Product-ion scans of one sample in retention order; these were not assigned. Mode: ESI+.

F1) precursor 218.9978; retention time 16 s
80.935  10% / 82.934  100% / 90.966  26% / 91.966  7% / 104.094  64% / 118.071  5% / 150.000  7% / 159.030  8% / 160.011  9% / 161.001  4% / 162.030  23% / 177.036  9% / 217.073  5% / 218.997  9%

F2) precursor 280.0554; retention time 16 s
82.935  9% / 96.907  6% / 104.093  25% / 146.967  2% / 162.031  15% / 162.934  3% / 164.008  3% / 176.043  12% / 220.034  3% / 220.953  5% / 220.990  69% / 221.993  5% / 234.943  3% / 280.056  100%

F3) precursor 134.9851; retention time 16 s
97.983  4% / 114.990  3% / 134.985  100%

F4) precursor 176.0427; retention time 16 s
82.935  1% / 85.013  1% / 100.040  2% / 109.149  2% / 112.071  1% / 115.023  6% / 116.028  1% / 116.056  19% / 130.080  5% / 138.959  1% / 157.081  2% / 158.073  3% / 158.110  1% / 176.043  100%

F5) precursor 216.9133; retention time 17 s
80.944  100% / 82.941  18% / 85.024  4% / 90.973  69% / 91.972  4% / 98.914  7% / 104.102  18% / 108.983  6% / 128.016  4% / 130.119  6% / 134.007  4% / 140.064  4% / 155.054  7% / 160.028  4%

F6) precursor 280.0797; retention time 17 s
82.940  3% / 86.092  9% / 96.918  5% / 98.914  3% / 104.103  38% / 146.972  3% / 162.042  17% / 163.048  3% / 164.022  9% / 176.060  10% / 220.971  4% / 221.009  77% / 222.012  7% / 280.080  100%

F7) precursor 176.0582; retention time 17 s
97.070  2% / 98.057  2% / 113.066  5% / 114.093  2% / 114.908  2% / 115.033  7% / 116.063  22% / 118.081  6% / 130.092  12% / 131.016  3% / 147.041  2% / 158.085  3% / 159.069  11% / 176.058  100%

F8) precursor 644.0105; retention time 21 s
135.002  5% / 150.013  3% / 162.052  4% / 174.013  4% / 176.066  10% / 177.066  3% / 203.053  13% / 210.050  4% / 221.017  3% / 226.044  4% / 280.094  3% / 329.925  3% / 350.933  3% / 644.012  100%

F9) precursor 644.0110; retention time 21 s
135.004  6% / 164.920  4% / 174.011  2% / 176.065  6% / 177.070  5% / 203.052  12% / 214.009  4% / 226.047  7% / 234.983  4% / 280.089  4% / 293.958  2% / 304.972  2% / 422.832  2% / 644.009  100%

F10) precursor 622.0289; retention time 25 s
203.055  3% / 210.049  2% / 226.047  2% / 227.927  2% / 243.936  2% / 245.936  4% / 269.940  2% / 289.943  2% / 393.973  2% / 455.993  2% / 477.991  4% / 540.005  12% / 558.020  3% / 622.029  100%

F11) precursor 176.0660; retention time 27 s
82.025  4% / 84.056  4% / 92.898  3% / 100.991  4% / 112.089  3% / 115.037  3% / 116.069  6% / 118.062  3% / 130.094  4% / 157.108  6% / 158.968  4% / 159.074  3% / 165.063  3% / 176.067  100%

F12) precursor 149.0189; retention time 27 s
84.044  90% / 84.958  14% / 97.996  19% / 102.054  65% / 102.082  23% / 103.048  12% / 104.055  26% / 104.989  12% / 129.958  13% / 130.049  100% / 130.971  14% / 131.927  15% / 133.031  31% / 149.018  95%

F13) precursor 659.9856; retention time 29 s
135.004  26% / 176.068  57% / 196.867  26% / 203.054  100% / 210.049  19% / 234.982  62% / 249.067  20% / 288.942  16% / 312.789  16% / 367.093  15% / 456.846  20% / 469.147  15% / 497.984  17% / 528.742  19%

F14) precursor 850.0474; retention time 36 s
104.105  10% / 203.055  22% / 226.049  32% / 227.082  12% / 227.928  25% / 245.937  19% / 299.938  11% / 359.943  12% / 390.962  10% / 666.139  11% / 808.000  100% / 808.997  30% / 822.995  10% / 850.039  14%

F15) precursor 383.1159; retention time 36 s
98.918  15% / 119.088  17% / 132.083  16% / 132.101  25% / 161.020  14% / 188.069  29% / 203.050  100% / 204.064  27% / 205.097  48% / 210.049  16% / 222.035  19% / 270.992  15% / 311.915  20% / 335.159  18%

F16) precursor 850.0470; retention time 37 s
200.950  13% / 207.974  15% / 227.046  28% / 227.080  24% / 236.959  20% / 245.932  29% / 248.917  13% / 249.061  23% / 281.064  13% / 292.911  13% / 321.930  21% / 561.023  14% / 808.004  100% / 809.013  21%

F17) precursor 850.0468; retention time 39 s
176.063  16% / 203.055  13% / 206.029  9% / 227.926  11% / 236.961  13% / 245.938  11% / 246.934  9% / 376.005  9% / 447.096  11% / 510.760  10% / 543.979  14% / 807.997  100% / 808.998  24% / 850.048  12%

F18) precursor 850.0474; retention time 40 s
203.054  18% / 210.056  15% / 228.906  14% / 246.923  10% / 299.199  11% / 324.925  11% / 339.941  10% / 344.939  11% / 451.947  12% / 560.828  13% / 808.001  100% / 809.007  20% / 810.013  10% / 850.035  17%

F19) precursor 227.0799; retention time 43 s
117.981  12% / 120.081  100% / 121.081  12% / 136.004  12% / 142.083  12% / 144.961  10% / 146.966  12% / 159.974  18% / 166.088  43% / 169.071  14% / 182.956  14% / 184.987  13% / 187.989  12% / 227.077  54%

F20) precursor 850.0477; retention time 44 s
203.055  13% / 207.056  15% / 232.950  11% / 246.921  15% / 303.925  12% / 320.871  10% / 449.974  9% / 524.952  9% / 623.273  10% / 666.399  11% / 807.999  100% / 808.068  12% / 809.017  20% / 850.048  16%

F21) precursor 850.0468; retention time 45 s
173.990  7% / 175.991  9% / 203.053  17% / 226.028  7% / 227.079  8% / 245.940  7% / 299.921  7% / 317.929  10% / 542.858  9% / 655.972  10% / 675.987  18% / 807.997  100% / 809.018  11% / 850.042  17%

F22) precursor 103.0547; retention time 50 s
84.960  7% / 103.054  100%

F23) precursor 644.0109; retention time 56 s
224.878  9% / 238.037  10% / 243.040  16% / 249.055  8% / 319.049  9% / 392.958  9% / 398.101  11% / 406.754  11% / 416.927  9% / 432.026  9% / 461.009  9% / 461.797  9% / 601.969  8% / 644.008  100%

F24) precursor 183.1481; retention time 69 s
80.995  13% / 84.959  43% / 97.969  38% / 113.019  14% / 113.963  45% / 136.073  25% / 140.983  13% / 141.817  13% / 141.958  100% / 142.998  15% / 156.140  35% / 159.969  96% / 160.963  16% / 177.980  20%

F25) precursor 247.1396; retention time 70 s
81.071  15% / 84.045  16% / 84.960  31% / 125.987  14% / 141.957  27% / 144.958  13% / 146.059  26% / 148.961  15% / 155.980  14% / 160.993  19% / 181.037  15% / 188.071  100% / 222.987  21% / 240.058  15%

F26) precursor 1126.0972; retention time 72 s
146.061  28% / 160.097  8% / 179.032  8% / 188.070  91% / 189.082  7% / 203.054  17% / 205.099  100% / 206.098  9% / 210.052  13% / 249.059  7% / 697.525  8% / 922.005  18% / 923.014  7% / 943.977  15%

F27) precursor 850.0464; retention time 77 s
158.995  8% / 212.915  15% / 225.924  8% / 227.077  11% / 269.118  8% / 279.837  8% / 320.912  8% / 484.345  9% / 612.876  8% / 675.965  10% / 807.865  13% / 807.997  100% / 809.003  22% / 850.049  14%

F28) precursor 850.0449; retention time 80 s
183.960  9% / 248.915  8% / 297.941  8% / 361.922  9% / 416.466  8% / 431.830  9% / 495.975  11% / 581.982  8% / 656.018  9% / 675.981  9% / 689.466  9% / 723.000  9% / 807.999  100% / 809.008  29%

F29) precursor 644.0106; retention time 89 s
127.082  7% / 132.955  5% / 217.928  7% / 256.918  5% / 307.108  8% / 308.011  9% / 359.163  6% / 482.117  8% / 486.700  7% / 528.057  9% / 554.145  5% / 554.969  9% / 583.790  7% / 644.011  100%

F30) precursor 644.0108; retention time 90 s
271.846  10% / 279.065  12% / 301.966  10% / 317.008  7% / 365.127  9% / 396.762  6% / 461.971  6% / 491.016  7% / 495.123  8% / 517.073  8% / 523.010  9% / 541.542  10% / 587.784  12% / 644.015  100%

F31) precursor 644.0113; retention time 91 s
83.020  7% / 115.035  9% / 141.897  9% / 188.065  9% / 224.017  10% / 249.062  9% / 309.008  11% / 354.114  8% / 412.423  8% / 432.888  9% / 477.120  7% / 508.883  11% / 573.963  8% / 644.008  100%

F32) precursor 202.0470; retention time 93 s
84.962  35% / 98.988  17% / 118.940  32% / 132.078  29% / 136.954  15% / 141.958  67% / 143.076  26% / 144.079  26% / 146.059  20% / 158.119  16% / 159.972  100% / 160.965  21% / 160.990  26% / 188.072  38%

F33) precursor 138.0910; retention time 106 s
115.967  10% / 116.946  11% / 118.946  11% / 121.063  18% / 138.093  100%

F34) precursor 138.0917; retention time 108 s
103.939  7% / 110.096  8% / 114.092  5% / 120.048  7% / 126.048  14% / 128.044  12% / 138.092  100%

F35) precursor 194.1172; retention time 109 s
84.955  8% / 88.953  9% / 109.957  7% / 120.046  12% / 130.966  8% / 133.067  12% / 135.046  38% / 136.044  7% / 138.063  6% / 174.988  7% / 175.037  10% / 175.112  8% / 179.072  7% / 194.120  100%

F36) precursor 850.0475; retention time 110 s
189.942  7% / 216.964  8% / 227.087  12% / 245.932  8% / 320.023  7% / 349.981  8% / 527.118  8% / 563.373  7% / 590.158  10% / 628.460  8% / 643.419  8% / 807.996  100% / 808.987  19% / 810.998  8%

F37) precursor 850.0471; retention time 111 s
173.001  14% / 227.083  18% / 248.920  15% / 321.878  15% / 355.951  15% / 431.948  15% / 536.296  17% / 543.963  13% / 563.964  14% / 655.976  15% / 676.005  23% / 808.007  100% / 808.998  27% / 850.047  24%

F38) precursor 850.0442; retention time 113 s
187.976  9% / 227.086  10% / 231.071  8% / 247.929  7% / 249.055  12% / 288.001  7% / 404.031  7% / 440.936  8% / 684.819  7% / 723.021  11% / 727.602  7% / 808.003  100% / 808.990  13% / 850.039  9%

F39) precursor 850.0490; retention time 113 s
223.937  9% / 245.936  22% / 259.981  12% / 300.978  9% / 340.927  9% / 360.010  9% / 448.134  10% / 504.035  8% / 525.146  11% / 675.983  15% / 807.933  18% / 807.991  100% / 808.988  27% / 850.051  19%

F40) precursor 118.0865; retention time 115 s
104.070  4% / 118.085  100%

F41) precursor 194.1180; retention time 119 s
91.056  29% / 106.991  39% / 113.061  27% / 121.026  46% / 135.047  100% / 138.069  35% / 148.032  31% / 149.072  56% / 150.089  52% / 153.944  28% / 164.971  32% / 178.961  59% / 179.070  52% / 183.016  33%

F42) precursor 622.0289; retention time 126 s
146.062  3% / 188.071  10% / 205.098  17% / 227.924  3% / 267.939  3% / 269.933  3% / 289.941  3% / 331.954  3% / 393.969  3% / 415.970  3% / 447.142  3% / 540.004  7% / 558.017  4% / 622.029  100%

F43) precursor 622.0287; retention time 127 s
188.072  8% / 205.099  14% / 206.100  3% / 227.923  2% / 228.908  2% / 245.938  3% / 246.922  3% / 267.941  2% / 269.937  3% / 393.971  3% / 475.999  3% / 540.005  12% / 558.019  4% / 622.030  100%

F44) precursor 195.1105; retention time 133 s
83.084  7% / 91.055  7% / 98.058  5% / 122.028  6% / 127.038  5% / 135.042  14% / 136.047  4% / 136.073  10% / 139.093  6% / 148.087  7% / 150.090  6% / 171.998  7% / 177.051  6% / 195.113  100%

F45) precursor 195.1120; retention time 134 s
133.939  11% / 134.057  11% / 135.043  32% / 135.125  11% / 140.053  17% / 159.063  12% / 159.082  17% / 163.001  17% / 165.058  13% / 167.047  18% / 167.122  14% / 177.900  10% / 190.972  12% / 195.113  100%

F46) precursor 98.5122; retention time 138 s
77.997  10% / 86.006  2% / 87.004  100% / 87.106  2% / 90.947  1% / 96.009  30% / 96.032  4% / 97.008  12%

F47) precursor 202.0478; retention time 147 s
98.956  12% / 102.949  12% / 113.964  17% / 113.984  14% / 139.000  14% / 141.089  13% / 141.963  15% / 156.137  21% / 159.969  16% / 165.055  15% / 172.077  12% / 177.978  13% / 178.983  17% / 202.049  100%

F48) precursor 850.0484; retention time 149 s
126.050  10% / 168.080  11% / 205.928  9% / 319.933  12% / 340.947  13% / 517.055  10% / 635.987  13% / 650.002  11% / 662.056  11% / 675.927  17% / 738.117  10% / 808.004  100% / 809.003  31% / 850.054  17%

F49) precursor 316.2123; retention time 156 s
84.080  5% / 95.050  5% / 101.014  5% / 102.092  89% / 123.115  16% / 128.109  10% / 129.096  4% / 155.071  5% / 171.100  70% / 198.080  5% / 216.123  5% / 224.108  5% / 297.144  5% / 316.210  100%

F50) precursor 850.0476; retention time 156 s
195.090  9% / 227.925  11% / 232.983  8% / 246.918  7% / 297.927  7% / 340.694  20% / 497.719  7% / 558.918  7% / 630.650  9% / 665.829  7% / 669.033  10% / 676.003  7% / 808.003  100% / 809.000  24%

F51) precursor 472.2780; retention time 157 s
120.085  23% / 155.084  45% / 195.105  18% / 199.951  20% / 254.147  54% / 255.146  26% / 367.231  42% / 420.190  21% / 465.495  21% / 465.557  21% / 469.244  25% / 470.116  19% / 470.484  19% / 472.281  100%

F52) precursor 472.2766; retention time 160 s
122.070  8% / 127.082  9% / 129.105  10% / 155.081  66% / 156.086  9% / 157.098  8% / 180.988  10% / 184.073  9% / 220.135  10% / 254.150  60% / 255.160  16% / 339.239  10% / 367.244  15% / 472.274  100%

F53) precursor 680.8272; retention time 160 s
129.103  44% / 155.083  47% / 225.105  32% / 232.983  65% / 233.109  27% / 262.017  40% / 393.033  28% / 400.204  34% / 443.048  35% / 494.276  44% / 535.638  34% / 537.491  30% / 620.082  34% / 680.830  100%

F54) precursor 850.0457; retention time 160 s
227.929  11% / 232.987  25% / 266.921  11% / 319.935  17% / 321.069  19% / 359.923  12% / 372.973  11% / 427.042  9% / 442.978  23% / 586.965  11% / 675.977  18% / 757.177  9% / 808.003  100% / 809.014  11%

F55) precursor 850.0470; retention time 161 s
121.029  7% / 141.021  8% / 162.986  8% / 165.078  7% / 232.988  26% / 269.966  7% / 321.942  8% / 422.193  7% / 653.947  9% / 675.979  14% / 808.001  100% / 808.979  10% / 809.022  13% / 850.057  35%

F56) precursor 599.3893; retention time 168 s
121.029  20% / 126.057  19% / 129.104  37% / 167.036  39% / 184.168  31% / 197.043  37% / 204.087  37% / 216.122  18% / 242.146  20% / 274.092  70% / 285.183  17% / 298.205  17% / 576.332  16% / 599.396  100%

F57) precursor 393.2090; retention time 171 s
133.047  12% / 200.074  12% / 201.061  9% / 213.089  9% / 227.056  10% / 257.049  19% / 273.129  9% / 306.085  13% / 321.207  9% / 331.083  10% / 335.172  11% / 371.062  11% / 389.033  11% / 393.208  100%

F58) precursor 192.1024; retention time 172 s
84.960  12% / 105.961  3% / 120.073  6% / 131.066  6% / 132.924  6% / 135.043  9% / 136.955  6% / 139.969  7% / 146.095  4% / 149.081  7% / 150.088  3% / 150.970  4% / 173.015  4% / 192.104  100%

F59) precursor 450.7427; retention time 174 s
158.993  18% / 171.109  18% / 172.009  16% / 187.143  100% / 210.080  16% / 215.137  16% / 229.136  17% / 287.809  16% / 289.093  16% / 305.056  21% / 346.981  18% / 361.013  16% / 361.781  20% / 372.410  22%

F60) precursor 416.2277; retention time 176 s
86.096  11% / 166.094  14% / 176.092  21% / 202.107  32% / 216.123  36% / 224.122  11% / 241.138  12% / 280.051  15% / 333.036  14% / 351.032  12% / 351.209  11% / 381.081  11% / 406.664  15% / 416.225  100%

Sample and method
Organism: Homo sapiens
Acquired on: maXis 4G
Study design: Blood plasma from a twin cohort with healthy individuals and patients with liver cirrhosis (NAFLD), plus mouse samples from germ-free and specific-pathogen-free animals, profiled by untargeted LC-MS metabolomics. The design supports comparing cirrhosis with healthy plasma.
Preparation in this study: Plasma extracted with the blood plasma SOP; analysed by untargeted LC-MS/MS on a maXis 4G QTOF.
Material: blood plasma
Clinical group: healthy
Dataset: Nobel twin study blood plasma
MassIVE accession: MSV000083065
